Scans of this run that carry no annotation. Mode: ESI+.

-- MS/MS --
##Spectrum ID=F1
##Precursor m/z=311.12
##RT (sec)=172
     Ion m/z          int
-------------------------
    248.9959            5
    250.9847            4
    265.1133           10
    266.1158            3
    267.1067           13
    275.0799            9
    281.0776            2
    283.0451            2
    293.0683          100
    294.0329            9

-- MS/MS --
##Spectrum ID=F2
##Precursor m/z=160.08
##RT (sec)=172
     Ion m/z          int
-------------------------
     87.8636            6
    100.0182           13
    113.9677           33
    118.0744           11
    123.9764            9
    128.0581           21
    131.9801           77
    141.9809          100
    143.0712           13
    145.1452            5

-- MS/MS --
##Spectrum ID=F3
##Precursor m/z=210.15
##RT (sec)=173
     Ion m/z          int
-------------------------
    150.0052           43
    151.0323           10
    151.9289            9
    164.0015           23
    164.9744            5
    165.9998           11
    168.0783           12
    182.0460           14
    192.0412          100
    193.0510           15

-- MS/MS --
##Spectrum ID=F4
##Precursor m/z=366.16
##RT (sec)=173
     Ion m/z          int
-------------------------
    304.1756           10
    306.1892            9
    320.0827           18
    321.1544           10
    322.1594           17
    330.1210           12
    331.1078           12
    347.1530           15
    348.1129          100
    349.0464           49

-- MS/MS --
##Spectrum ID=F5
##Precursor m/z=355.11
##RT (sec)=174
     Ion m/z          int
-------------------------
    292.0461            2
    293.1015            7
    295.1201            3
    309.0324            7
    310.1064            3
    311.0804            9
    319.0482            8
    336.2131           16
    337.0569          100
    338.1059           12

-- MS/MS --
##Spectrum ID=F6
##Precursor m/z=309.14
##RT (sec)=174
     Ion m/z          int
-------------------------
    247.1466            7
    248.0812            5
    249.1064            5
    263.1060           15
    264.1292           10
    265.0726           16
    273.0701           12
    290.1504           24
    291.0830          100
    292.0100           17

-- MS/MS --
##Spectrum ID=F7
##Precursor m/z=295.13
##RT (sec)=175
     Ion m/z          int
-------------------------
    232.9679            7
    235.0411            9
    249.1721           11
    250.0893            8
    251.2223           24
    259.1053            9
    267.1750            8
    276.2036           17
    277.0675          100
    278.0656           18

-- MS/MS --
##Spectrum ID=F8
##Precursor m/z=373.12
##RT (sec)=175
     Ion m/z          int
-------------------------
    312.1894            4
    327.0682           13
    328.1466            8
    329.1649           20
    336.1584            5
    337.0653           14
    354.1512           28
    355.1252          100
    356.0498           20
    373.1234            4

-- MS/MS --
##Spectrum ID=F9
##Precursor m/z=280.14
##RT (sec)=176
     Ion m/z          int
-------------------------
    164.0122          100
    218.1201            3
    220.0732            6
    234.0603            7
    235.0104            3
    236.0326            7
    244.0506            2
    252.0773            3
    262.0680           37
    263.1426            6

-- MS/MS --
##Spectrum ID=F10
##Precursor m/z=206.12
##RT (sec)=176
     Ion m/z          int
-------------------------
    147.1199            8
    149.9973            6
    160.0272           26
    162.1023           14
    162.9599            7
    164.1419           12
    178.0979           14
    188.0491          100
    188.8872            9
    191.0499            8

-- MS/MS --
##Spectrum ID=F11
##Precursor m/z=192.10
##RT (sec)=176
     Ion m/z          int
-------------------------
    132.0158           12
    136.1189           11
    146.0389           34
    148.0889           17
    149.9744           20
    164.0341           37
    165.0202           14
    174.0893          100
    174.9915           23
    176.9186           11

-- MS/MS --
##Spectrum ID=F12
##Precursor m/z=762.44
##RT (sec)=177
     Ion m/z          int
-------------------------
    615.9111            6
    717.8857           13
    719.1509           12
    725.9229           11
    727.1186           18
    731.2231            8
    732.0615            8
    734.4175            6
    744.1006          100
    745.1215           13

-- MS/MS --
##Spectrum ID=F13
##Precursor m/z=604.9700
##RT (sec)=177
     Ion m/z          int
-------------------------
    539.8420           10
    540.9466            9
    543.0336           10
    544.2413            8
    560.1522           18
    561.0492           18
    568.9704           27
    586.0634           90
    587.0485          100
    588.1164           21

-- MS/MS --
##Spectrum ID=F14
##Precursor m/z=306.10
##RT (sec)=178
     Ion m/z          int
-------------------------
    244.1261           10
    246.0828           12
    260.0921           21
    261.1525           14
    262.0951           23
    270.0823           16
    278.0485            9
    287.1120           30
    288.0490          100
    289.0115           36

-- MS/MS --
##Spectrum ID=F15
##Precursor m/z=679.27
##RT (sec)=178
     Ion m/z          int
-------------------------
    555.2484           10
    615.0910           10
    618.0931            8
    625.2209           13
    634.1193           17
    635.1402           29
    643.0144           16
    660.3047           17
    661.1915          100
    662.0638           23

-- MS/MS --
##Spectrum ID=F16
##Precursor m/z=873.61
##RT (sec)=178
     Ion m/z          int
-------------------------
    536.0625           22
    566.2654           19
    659.8293           27
    814.3979           24
    819.9072           33
    829.0168           43
    837.3275           28
    854.9357          100
    855.4360           67
    856.1827           29

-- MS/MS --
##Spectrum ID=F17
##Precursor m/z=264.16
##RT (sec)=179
     Ion m/z          int
-------------------------
    162.0410           13
    202.1691           11
    204.1103           12
    218.1221           36
    219.0563           15
    220.1340           43
    228.1001            9
    236.1216           11
    246.0942          100
    247.0651           14

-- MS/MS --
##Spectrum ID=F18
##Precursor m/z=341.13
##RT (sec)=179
     Ion m/z          int
-------------------------
    279.0553            5
    280.1509            3
    281.1390            5
    295.1210           10
    296.1847            4
    297.1577           11
    305.0897            9
    322.1719           11
    323.0836          100
    324.0825           14

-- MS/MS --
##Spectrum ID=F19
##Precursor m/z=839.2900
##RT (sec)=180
     Ion m/z          int
-------------------------
    363.3035           15
    386.3778           12
    413.2031           17
    560.1817           17
    676.4401           13
    759.9832           18
    770.4612           19
    795.0576           45
    821.3251          100
    822.1995           17

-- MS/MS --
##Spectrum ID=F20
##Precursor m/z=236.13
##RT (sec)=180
     Ion m/z          int
-------------------------
    164.1185            6
    176.0391           22
    180.0214            7
    190.0521           19
    192.0815           18
    194.0038            7
    200.0953           10
    208.1996            9
    218.0814          100
    218.9579           20

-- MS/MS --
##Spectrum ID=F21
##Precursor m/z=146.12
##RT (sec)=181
     Ion m/z          int
-------------------------
     59.0197            4
     71.8954            5
     85.9761           18
     98.0435            3
     99.9726          100
    100.9060            4
    104.1224            5
    118.0362           16
    127.9962           65
    128.9403           23

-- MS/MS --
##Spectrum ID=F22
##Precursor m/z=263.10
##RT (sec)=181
     Ion m/z          int
-------------------------
    147.9515           33
    202.0465           10
    217.1266           14
    218.0176           25
    219.0846           23
    235.1175           11
    244.1875           29
    245.1413          100
    246.0478           46
    263.1036           86

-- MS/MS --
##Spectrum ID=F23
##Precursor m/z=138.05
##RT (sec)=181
     Ion m/z          int
-------------------------
     68.8955           12
     82.0913            8
     94.8927           13
     95.9865          100
     96.9557           27
    109.9465           84
    110.9552           30
    120.0804           56
    120.9001           48
    123.0220            5

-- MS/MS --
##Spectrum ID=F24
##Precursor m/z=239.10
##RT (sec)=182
     Ion m/z          int
-------------------------
    177.0742            5
    178.9756           13
    192.9791           14
    194.0724            6
    195.1137            8
    197.0322            5
    211.2126            7
    220.1668            7
    221.0494          100
    222.1531           16

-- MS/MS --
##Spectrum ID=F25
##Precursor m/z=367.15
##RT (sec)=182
     Ion m/z          int
-------------------------
    229.1133           16
    247.0791           26
    305.1381            8
    321.0666           12
    322.1413           10
    323.1729           11
    331.1038           16
    348.1852           17
    349.0409          100
    350.1123           28

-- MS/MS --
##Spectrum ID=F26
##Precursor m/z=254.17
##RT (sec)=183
     Ion m/z          int
-------------------------
    194.0240            9
    208.0540           12
    210.1667            8
    217.9622            6
    223.1058            4
    226.1055            4
    235.2500            5
    236.0497           69
    237.0304           10
    254.1719          100

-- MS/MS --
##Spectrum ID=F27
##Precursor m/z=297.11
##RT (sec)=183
     Ion m/z          int
-------------------------
    235.0912            7
    236.0987           10
    237.0383            8
    251.1445           13
    252.1362            7
    253.1239           15
    261.1368            9
    278.1314           34
    279.0699          100
    280.0623           14

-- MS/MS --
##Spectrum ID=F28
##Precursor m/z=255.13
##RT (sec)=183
     Ion m/z          int
-------------------------
    194.0487            7
    195.1120           19
    209.1375           18
    210.0331           12
    211.0819           11
    219.0142           10
    227.1239            7
    236.0971           26
    237.0779          100
    237.9704           19

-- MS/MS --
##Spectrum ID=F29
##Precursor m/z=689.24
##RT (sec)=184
     Ion m/z          int
-------------------------
    559.3322           10
    627.0763           21
    643.0792           11
    644.8588           15
    645.5068           15
    653.2036           20
    654.3011           11
    670.1285           33
    671.0678          100
    672.0241           24

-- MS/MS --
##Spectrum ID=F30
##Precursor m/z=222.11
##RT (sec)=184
     Ion m/z          int
-------------------------
    147.9346           14
    176.0073           24
    178.0245           12
    179.0858           11
    180.0357            9
    194.0541           14
    203.1463           11
    203.9938          100
    205.0850           23
    207.1712           12

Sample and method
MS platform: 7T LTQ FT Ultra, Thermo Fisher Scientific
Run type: pooled QC
Method: reverse phase LC, positive ESI, FT-ICR
Study: MetaboLights MTBLS281 - GNPS Sponge exhalent seawater contains a unique chemical profile of dissolved organic matter
Repository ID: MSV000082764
